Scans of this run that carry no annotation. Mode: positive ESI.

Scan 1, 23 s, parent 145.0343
mz,intensity
60.9860,16
62.9818,100
98.9943,4
104.0082,86

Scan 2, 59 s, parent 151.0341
mz,intensity
66.0188,49
68.9814,33
110.0090,100

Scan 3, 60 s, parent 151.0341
mz,intensity
66.0188,58
68.9816,44
110.0090,100

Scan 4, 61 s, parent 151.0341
mz,intensity
66.0191,85
67.0205,3
68.9818,52
110.0091,100

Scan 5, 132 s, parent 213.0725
mz,intensity
55.9330,19
84.9601,100
85.9445,9
100.9324,24

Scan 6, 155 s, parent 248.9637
mz,intensity
71.0865,14
161.9659,12
208.0937,9
221.0115,12
248.9646,100

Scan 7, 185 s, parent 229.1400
mz,intensity
151.0157,12
229.1412,100

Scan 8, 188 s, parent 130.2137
mz,intensity
41.0382,8
43.0537,51
57.0698,100
71.0856,57

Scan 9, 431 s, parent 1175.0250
mz,intensity
522.5983,23
523.6003,2
1175.0330,100

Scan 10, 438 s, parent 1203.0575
mz,intensity
522.5965,25
523.6001,2
1203.0630,100

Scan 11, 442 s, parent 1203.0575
mz,intensity
522.5966,24
523.5988,3
1203.0612,100

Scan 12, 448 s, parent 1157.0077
mz,intensity
494.5646,38
495.5682,3
1157.0107,100

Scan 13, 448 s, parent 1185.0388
mz,intensity
522.5964,30
523.5983,2
1185.0426,100

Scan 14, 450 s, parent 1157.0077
mz,intensity
494.5645,46
495.5661,2
1157.0107,100

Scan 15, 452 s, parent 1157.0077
mz,intensity
494.5645,29
495.5708,3
1157.0101,100

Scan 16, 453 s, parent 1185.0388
mz,intensity
522.5973,32
523.6000,1
1185.0452,100

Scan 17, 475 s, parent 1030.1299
mz,intensity
494.5652,100
495.5678,6
522.5960,23
1030.1332,19

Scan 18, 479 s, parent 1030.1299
mz,intensity
494.5656,100
495.5704,8
522.5952,27
1030.1317,18

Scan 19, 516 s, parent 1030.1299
mz,intensity
494.5638,14
522.5962,100
523.6010,8
1030.1318,43

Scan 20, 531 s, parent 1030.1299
mz,intensity
494.5652,100
495.5688,9
522.5956,15
1030.1355,54

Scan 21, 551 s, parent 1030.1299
mz,intensity
494.5656,100
495.5663,6
522.5966,14
1030.1340,48

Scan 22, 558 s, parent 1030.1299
mz,intensity
494.5650,100
495.5667,4
522.5950,12
1030.1331,43

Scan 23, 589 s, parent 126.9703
mz,intensity
51.0224,25
53.9386,18
55.9345,100
57.9341,26
59.9297,19
64.9504,10
68.9432,13

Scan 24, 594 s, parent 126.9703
mz,intensity
46.9876,6
55.9344,100
57.9346,23
64.9510,4
70.9407,11

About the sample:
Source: Phaeobacter piscinae
Mass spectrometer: 6540 Q-TOF LC/MS
Genome: PRJNA266107
Genotype: wild type
Time: 72 h
Strain: S26
Data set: Phaeobacter and mutant time series 17 and 72 hours
Keywords: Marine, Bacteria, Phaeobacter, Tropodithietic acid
